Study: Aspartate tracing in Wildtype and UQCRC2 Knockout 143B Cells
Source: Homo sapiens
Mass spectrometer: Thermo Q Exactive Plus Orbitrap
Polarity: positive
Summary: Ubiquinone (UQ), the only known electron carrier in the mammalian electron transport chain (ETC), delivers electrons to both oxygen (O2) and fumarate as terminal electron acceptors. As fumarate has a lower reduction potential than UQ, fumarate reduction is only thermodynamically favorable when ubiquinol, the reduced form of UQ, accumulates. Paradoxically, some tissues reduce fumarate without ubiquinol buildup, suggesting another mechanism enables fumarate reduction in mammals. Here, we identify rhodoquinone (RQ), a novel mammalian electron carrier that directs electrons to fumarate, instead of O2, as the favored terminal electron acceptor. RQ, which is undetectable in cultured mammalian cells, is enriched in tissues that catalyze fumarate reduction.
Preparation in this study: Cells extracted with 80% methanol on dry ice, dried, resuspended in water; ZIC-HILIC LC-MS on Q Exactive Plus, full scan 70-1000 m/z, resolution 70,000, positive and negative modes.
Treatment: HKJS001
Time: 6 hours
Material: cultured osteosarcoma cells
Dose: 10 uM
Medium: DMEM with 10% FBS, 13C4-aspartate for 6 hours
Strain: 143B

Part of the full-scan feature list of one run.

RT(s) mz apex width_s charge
6 74.097 1.6e7 17 -
15 171.149 7.1e6 19 -
23 74.097 1.4e7 16 -
25 88.076 6.2e6 26 -
26 113.107 1.5e6 50 -
29 171.149 7.1e6 13 -
37 216.157 1.4e6 12 -
37 133.076 6.6e5 10 -
37 213.138 4.5e5 10 -
41 74.097 1.1e7 19 -
41 171.149 7.3e6 6 -
44 88.076 6.2e6 4 -
47 215.154 1.1e7 9 1
47 243.185 2.3e6 9 -
47 279.093 1.6e6 9 -
47 229.170 9.3e5 10 1
47 185.111 8.2e5 9 -
47 133.076 8.1e5 6 -
47 157.079 7.5e5 10 -
47 213.138 6.0e5 9 -
47 143.118 3.2e5 12 -
51 144.982 3.0e6 10 -
51 118.086 1.2e6 210 -
53 171.149 7.5e6 12 -
54 74.097 9.9e6 10 -
57 104.107 1.7e6 25 -
60 171.113 1.4e6 13 -
67 88.076 6.7e6 32 -
69 144.982 5.7e6 6 1
69 103.956 2.6e5 6 -
72 88.076 6.8e6 7 -
73 74.097 8.9e6 10 -
73 171.149 7.8e6 26 -
77 155.154 3.5e6 19 -
77 229.170 4.6e5 22 -
77 133.076 3.1e5 6 -
79 123.055 1.8e6 15 -
80 130.159 9.3e6 25 1
80 74.097 8.3e6 6 -
83 385.273 3.5e5 9 -
85 520.355 1.1e6 7 1
85 627.534 7.0e5 9 1
85 904.589 5.8e5 7 1
85 838.558 3.3e5 7 1
85 538.519 2.9e5 7 -
86 532.355 2.6e6 9 1
86 391.284 2.6e6 9 1
86 149.023 2.5e6 13 1
86 436.342 2.2e6 9 1
86 856.583 9.7e5 10 1
86 854.568 8.9e5 9 1
86 504.323 7.0e5 10 1
86 663.453 6.9e5 9 1
86 708.511 4.7e5 10 1
86 434.780 2.8e5 9 2
86 880.584 2.7e5 7 1
86 680.480 2.6e5 9 1
86 882.599 2.6e5 10 1
88 780.553 1.3e6 12 1
88 830.568 1.1e6 10 1
88 766.536 6.2e5 12 1
88 300.198 5.3e5 9 2
88 724.527 4.8e5 13 1
88 858.598 4.6e5 12 1
88 804.553 4.3e5 10 1
88 750.542 3.9e5 16 1
88 792.553 3.5e5 12 1
88 290.189 3.1e5 10 3
88 748.526 2.6e5 12 1
89 144.982 4.0e6 6 -
89 806.568 3.9e6 13 1
89 832.584 2.7e6 13 1
89 146.980 1.8e6 6 -
89 768.552 9.2e5 19 1
89 84.508 6.9e5 16 -
89 794.567 3.9e5 14 1
89 796.582 3.2e5 19 -
89 754.537 2.9e5 13 1
90 808.584 6.2e6 13 1
90 782.568 5.5e6 13 1
90 834.599 2.5e6 14 1
90 756.553 1.0e6 13 1
90 730.538 9.2e5 14 1
90 766.573 8.7e5 14 1
90 744.553 7.4e5 17 1
90 704.523 6.5e5 13 1
90 752.557 4.3e5 17 1
90 701.558 4.0e5 19 1
90 860.615 3.2e5 14 1
90 449.348 2.6e5 26 -
92 732.553 8.1e6 17 1
92 758.569 7.0e6 17 1
92 784.583 4.8e6 16 1
92 768.589 2.0e6 19 1
92 794.604 1.7e6 19 1
92 836.614 1.5e6 19 1
92 792.589 1.1e6 14 1
92 718.537 5.8e5 17 1
92 81.394 4.1e5 14 -
92 421.317 3.4e5 25 -
92 84.285 3.4e5 12 -
92 716.558 3.1e5 20 1
93 130.159 8.0e6 13 -
93 810.599 4.7e6 19 1
93 706.537 3.7e6 19 1
93 184.073 1.3e6 25 1
93 772.583 9.0e5 19 1
93 820.619 5.4e5 19 1
93 818.604 3.5e5 14 1
93 862.630 3.5e5 19 1
93 864.646 3.3e5 25 -
95 760.584 2.4e7 22 1
95 786.599 9.5e6 22 1
95 703.574 3.2e6 23 1
95 746.568 2.1e6 20 1
95 718.573 1.3e6 22 1
95 84.509 1.3e6 19 -
95 796.619 1.2e6 22 -
95 744.589 1.1e6 22 1
95 393.285 8.5e5 22 1
95 838.629 7.3e5 22 1
95 720.552 7.0e5 19 1
95 113.060 4.7e5 7 -
95 87.399 4.6e5 17 -
96 293.190 5.2e5 22 -
96 84.508 2.8e5 16 -
98 734.568 5.5e6 25 1
98 376.259 7.3e5 23 1
98 692.558 6.3e5 22 1
98 84.620 5.7e5 20 -
98 822.635 4.0e5 23 1
98 81.618 2.6e5 12 -
99 746.604 3.3e6 26 -
99 774.599 9.8e5 25 1
99 308.222 6.3e5 32 1
99 814.629 5.8e5 27 1
99 797.623 5.7e5 23 1
99 304.175 3.2e5 20 1
100 772.619 6.0e5 27 1
100 416.227 2.7e5 14 -
102 788.613 2.9e6 30 1
103 747.608 1.6e6 27 1
103 720.589 1.3e6 29 1
103 524.371 3.5e5 35 1
103 522.355 3.0e5 30 1
103 811.665 2.9e5 33 -
105 774.635 2.8e5 39 1
106 74.097 7.4e6 10 -
106 316.211 7.7e5 17 1
108 98.984 2.5e6 188 -
108 496.339 5.8e5 30 1
109 113.060 8.3e5 17 -
111 228.196 2.7e5 26 -
111 255.159 2.7e5 9 -
112 74.097 7.0e6 25 -
112 160.043 1.6e6 4 1
112 813.683 9.2e5 39 1
112 123.081 3.7e5 23 -
114 171.149 7.0e6 9 -
115 380.163 3.7e6 10 1
115 160.043 2.6e6 7 1
115 335.106 1.5e6 10 1
115 176.070 1.4e6 10 1
115 114.037 2.8e5 10 -
116 476.306 2.9e5 17 1
118 88.076 6.1e6 6 -
118 360.201 3.4e5 10 -
119 171.149 7.1e6 7 -
119 432.280 4.4e5 16 1
121 226.180 7.3e5 10 1
121 388.254 4.7e5 12 1
121 244.190 3.6e5 12 -
124 344.227 3.5e5 10 -
125 88.076 6.4e6 7 -
127 279.093 6.5e5 13 1
127 283.175 4.2e5 10 -
128 215.154 5.2e6 12 1
128 155.154 3.5e6 12 1
128 104.107 1.5e6 16 1
128 243.185 1.0e6 12 -
128 183.185 7.0e5 12 1
128 157.079 6.2e5 9 -
128 185.111 5.0e5 12 -
128 229.170 4.4e5 12 1
128 133.076 3.0e5 9 -
131 302.196 3.6e6 7 1
131 239.149 1.7e6 7 1
131 284.197 2.9e5 13 -
132 88.076 6.6e6 17 -
132 239.139 5.6e5 12 -
132 402.212 3.2e5 6 -
135 74.097 7.2e6 15 -
137 171.113 1.7e6 86 -
138 171.149 7.6e6 16 -
138 114.092 2.0e6 19 1
140 88.076 7.3e6 13 -
143 123.055 2.1e6 65 -
143 232.190 3.4e5 73 1
146 171.149 7.7e6 22 -
150 83.061 2.3e6 16 1
